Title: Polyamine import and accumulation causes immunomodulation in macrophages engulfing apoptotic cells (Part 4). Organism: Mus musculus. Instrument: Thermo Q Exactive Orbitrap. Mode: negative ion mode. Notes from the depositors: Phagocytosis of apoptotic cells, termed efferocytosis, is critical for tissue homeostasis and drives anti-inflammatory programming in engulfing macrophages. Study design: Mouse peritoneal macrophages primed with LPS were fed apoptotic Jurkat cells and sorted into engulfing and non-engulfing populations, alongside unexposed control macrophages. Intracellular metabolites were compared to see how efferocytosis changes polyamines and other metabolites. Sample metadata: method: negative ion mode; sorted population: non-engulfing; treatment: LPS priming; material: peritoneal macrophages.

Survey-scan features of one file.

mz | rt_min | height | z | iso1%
314.905 | 0.61 | 1.4e6 | - | -
412.882 | 0.61 | 7.6e5 | - | -
196.894 | 0.61 | 7.4e5 | - | -
146.045 | 0.61 | 5.2e5 | - | -
135.893 | 0.61 | 3.7e5 | - | -
85.028 | 0.61 | 3.6e5 | - | -
216.928 | 0.62 | 1.7e6 | - | -
195.975 | 0.62 | 8.6e5 | - | -
193.978 | 0.62 | 6.3e5 | - | -
197.972 | 0.62 | 5.0e5 | - | -
198.917 | 0.62 | 4.0e5 | - | -
140.010 | 0.62 | 2.4e5 | - | -
74.939 | 0.62 | 2.0e5 | - | -
248.979 | 0.62 | 1.9e5 | - | -
301.982 | 0.62 | 1.8e5 | - | -
154.927 | 0.62 | 1.4e7 | - | -
156.924 | 0.62 | 4.9e6 | - | -
144.868 | 0.62 | 2.9e6 | - | -
146.865 | 0.62 | 2.9e6 | - | -
70.945 | 0.62 | 1.7e6 | - | -
72.942 | 0.62 | 1.2e6 | - | -
142.972 | 0.62 | 1.2e6 | - | -
140.975 | 0.62 | 1.1e6 | - | -
87.971 | 0.62 | 9.7e5 | - | -
148.863 | 0.62 | 9.2e5 | - | -
136.916 | 0.62 | 8.8e5 | - | -
274.887 | 0.62 | 8.2e5 | - | -
200.931 | 0.62 | 6.8e5 | - | -
164.839 | 0.62 | 6.3e5 | - | -
89.968 | 0.62 | 5.9e5 | - | -
198.934 | 0.62 | 5.6e5 | - | -
190.891 | 0.62 | 4.2e5 | - | -
264.828 | 0.62 | 3.7e5 | - | -
125.945 | 0.62 | 3.7e5 | - | -
123.948 | 0.62 | 3.5e5 | - | -
138.913 | 0.62 | 3.2e5 | - | -
166.834 | 0.62 | 3.1e5 | - | -
192.888 | 0.62 | 3.1e5 | - | -
228.851 | 0.62 | 3.0e5 | - | -
163.839 | 0.62 | 2.3e5 | - | -
276.884 | 0.62 | 2.2e5 | - | -
106.921 | 0.62 | 2.0e5 | - | -
252.892 | 0.62 | 1.9e5 | - | -
212.886 | 0.63 | 4.0e6 | - | -
272.842 | 0.63 | 1.3e6 | - | -
80.973 | 0.63 | 8.9e5 | - | -
130.888 | 0.63 | 8.2e5 | - | -
128.891 | 0.63 | 8.0e5 | - | -
162.841 | 0.63 | 6.8e5 | - | -
248.863 | 0.63 | 4.6e5 | - | -
250.860 | 0.63 | 4.5e5 | - | -
132.885 | 0.63 | 3.3e5 | - | -
252.857 | 0.63 | 1.7e5 | - | -
92.926 | 0.63 | 8.7e7 | - | -
94.924 | 0.63 | 5.9e7 | - | -
268.801 | 0.63 | 1.8e7 | - | -
270.798 | 0.63 | 1.2e7 | - | -
152.882 | 0.63 | 1.2e7 | - | -
150.885 | 0.63 | 1.1e7 | - | -
266.804 | 0.63 | 1.1e7 | - | -
96.921 | 0.63 | 1.0e7 | - | -
210.842 | 0.63 | 8.8e6 | - | -
208.845 | 0.63 | 6.5e6 | - | -
326.759 | 0.63 | 5.5e6 | - | -
328.756 | 0.63 | 4.3e6 | - | -
212.839 | 0.63 | 4.2e6 | - | -
154.880 | 0.63 | 3.9e6 | - | -
272.795 | 0.63 | 3.4e6 | - | -
324.762 | 0.63 | 2.7e6 | - | -
108.901 | 0.63 | 9.2e5 | - | -
284.775 | 0.63 | 7.7e5 | - | -
110.898 | 0.63 | 6.0e5 | - | -
234.868 | 0.63 | 5.4e5 | - | -
82.970 | 0.63 | 4.0e5 | - | -
236.865 | 0.63 | 3.7e5 | - | -
234.886 | 0.64 | 1.9e6 | - | -
316.890 | 0.64 | 1.9e6 | - | -
174.930 | 0.64 | 1.0e6 | - | -
300.877 | 0.64 | 9.7e5 | - | -
176.927 | 0.64 | 6.8e5 | - | -
160.914 | 0.64 | 5.8e5 | - | -
292.828 | 0.64 | 4.1e5 | - | -
162.911 | 0.64 | 3.2e5 | - | -
294.824 | 0.64 | 2.9e5 | - | -
160.972 | 0.64 | 2.0e5 | - | -
116.971 | 0.64 | 2.9e7 | 1 | 2
102.955 | 0.64 | 7.8e6 | - | -
104.952 | 0.64 | 2.8e6 | - | -
280.978 | 0.64 | 2.7e6 | 1 | 6
198.975 | 0.64 | 1.9e6 | - | -
256.934 | 0.64 | 1.8e6 | - | -
362.982 | 0.64 | 1.7e6 | - | -
338.937 | 0.64 | 1.6e6 | - | -
340.934 | 0.64 | 9.9e5 | - | -
420.940 | 0.64 | 7.8e5 | - | -
103.951 | 0.64 | 6.8e5 | - | -
200.972 | 0.64 | 6.3e5 | - | -
184.959 | 0.64 | 6.2e5 | - | -
364.978 | 0.64 | 5.4e5 | - | -
422.937 | 0.64 | 5.4e5 | - | -
406.925 | 0.64 | 4.5e5 | - | -
502.943 | 0.64 | 3.6e5 | - | -
408.921 | 0.64 | 2.8e5 | - | -
252.947 | 0.64 | 2.5e5 | - | -
186.956 | 0.64 | 1.9e5 | - | -
247.022 | 0.64 | 1.7e5 | - | -
296.926 | 0.64 | 1.7e5 | - | -
215.032 | 0.65 | 5.0e7 | 1 | 7
179.055 | 0.65 | 1.7e7 | 1 | 7
113.023 | 0.65 | 4.0e6 | 1 | 5
119.034 | 0.65 | 2.9e6 | 1 | 4
225.061 | 0.65 | 2.6e6 | 1 | 8
213.017 | 0.65 | 2.5e6 | - | -
87.007 | 0.65 | 1.7e6 | - | -
177.039 | 0.65 | 1.5e6 | - | -
237.091 | 0.65 | 1.2e6 | - | -
359.119 | 0.65 | 9.6e5 | 1 | 16
348.966 | 0.65 | 9.2e5 | - | -
321.080 | 0.65 | 9.0e5 | 1 | 11
129.018 | 0.65 | 8.5e5 | - | -
444.985 | 0.65 | 6.6e5 | - | -
175.024 | 0.65 | 3.8e5 | - | -
164.956 | 0.65 | 3.3e5 | - | -
261.059 | 0.65 | 3.0e5 | - | -
282.958 | 0.65 | 2.6e5 | - | -
320.971 | 0.65 | 2.5e5 | - | -
307.064 | 0.65 | 2.2e5 | - | -
297.036 | 0.65 | 2.1e5 | - | -
99.007 | 0.65 | 2.1e5 | - | -
162.048 | 0.65 | 1.7e5 | - | -
101.023 | 0.66 | 3.3e6 | 1 | 4
71.012 | 0.66 | 2.8e6 | 1 | 3
239.077 | 0.66 | 2.5e6 | 1 | 9
143.034 | 0.66 | 2.2e6 | 1 | 7
131.034 | 0.66 | 8.2e5 | - | -
149.044 | 0.66 | 5.0e5 | - | -
85.028 | 0.66 | 5.0e5 | - | -
82.953 | 0.66 | 3.9e5 | - | -
277.033 | 0.66 | 3.8e5 | - | -
260.976 | 0.66 | 3.0e5 | - | -
90.026 | 0.66 | 2.2e5 | - | -
125.023 | 0.66 | 2.1e5 | - | -
403.083 | 0.66 | 1.8e5 | - | -
141.016 | 0.67 | 6.8e7 | 1 | 5
121.028 | 0.67 | 4.9e5 | - | -
75.007 | 0.68 | 7.7e5 | - | -
223.019 | 0.68 | 6.7e6 | 1 | 6
99.005 | 0.68 | 3.7e6 | - | -
263.012 | 0.68 | 1.6e6 | 1 | 7
127.995 | 0.68 | 8.2e5 | - | -
166.993 | 0.68 | 6.9e5 | - | -
84.989 | 0.68 | 6.7e5 | - | -
113.979 | 0.68 | 2.4e5 | - | -
124.000 | 0.68 | 2.1e5 | - | -
127.000 | 0.69 | 2.1e7 | 1 | 3
305.023 | 0.69 | 6.9e6 | 1 | 9
387.026 | 0.69 | 4.1e6 | 1 | 10
291.007 | 0.69 | 3.6e6 | - | -
373.010 | 0.69 | 2.6e6 | 1 | 10
181.008 | 0.69 | 2.6e6 | 1 | 4
209.004 | 0.69 | 2.3e6 | 1 | 6
345.015 | 0.69 | 1.3e6 | 1 | 9
116.927 | 0.69 | 1.1e6 | - | -
331.000 | 0.69 | 7.0e5 | 1 | 9
427.018 | 0.69 | 6.6e5 | 1 | 12
248.996 | 0.69 | 5.9e5 | 1 | 7
246.981 | 0.69 | 4.8e5 | - | -
410.987 | 0.69 | 4.2e5 | - | -
574.993 | 0.69 | 3.6e5 | 1 | 15
492.990 | 0.69 | 3.4e5 | - | -
509.021 | 0.69 | 3.1e5 | 1 | 16
642.981 | 0.69 | 2.6e5 | - | -
142.995 | 0.69 | 2.4e5 | - | -
478.974 | 0.69 | 2.3e5 | 1 | 14
316.984 | 0.69 | 1.8e5 | - | -
113.021 | 0.69 | 1.3e6 | 1 | 5
413.003 | 0.69 | 4.1e5 | 1 | 11
560.978 | 0.69 | 3.1e5 | 1 | 16
328.984 | 0.69 | 2.9e5 | - | -
656.996 | 0.69 | 2.5e5 | 1 | 18
495.006 | 0.69 | 2.2e5 | 1 | 16
232.965 | 0.70 | 1.9e5 | - | -
156.990 | 0.71 | 5.7e5 | - | -
97.039 | 0.71 | 4.8e5 | - | -
396.971 | 0.71 | 2.8e5 | - | -
86.023 | 0.71 | 5.5e5 | - | -
141.011 | 0.72 | 4.3e5 | - | -
724.984 | 0.74 | 2.3e5 | - | -
116.927 | 0.75 | 1.2e6 | - | -
97.039 | 0.75 | 4.7e5 | - | -
292.011 | 0.75 | 2.7e5 | 1 | 25
96.968 | 0.76 | 7.3e5 | - | -
552.036 | 0.77 | 1.7e5 | - | -
470.032 | 0.79 | 2.8e5 | - | -
96.968 | 0.83 | 5.0e5 | - | -
141.021 | 0.83 | 2.7e5 | - | -
633.035 | 0.86 | 6.2e5 | 1 | 19
141.015 | 0.86 | 4.9e7 | - | -
469.029 | 0.86 | 2.1e6 | - | -
455.013 | 0.86 | 1.6e6 | 1 | 11
